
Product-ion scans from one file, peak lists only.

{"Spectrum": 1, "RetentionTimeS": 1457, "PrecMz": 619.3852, "mz": [131.0301, 619.3835], "intensity": [8, 999]}
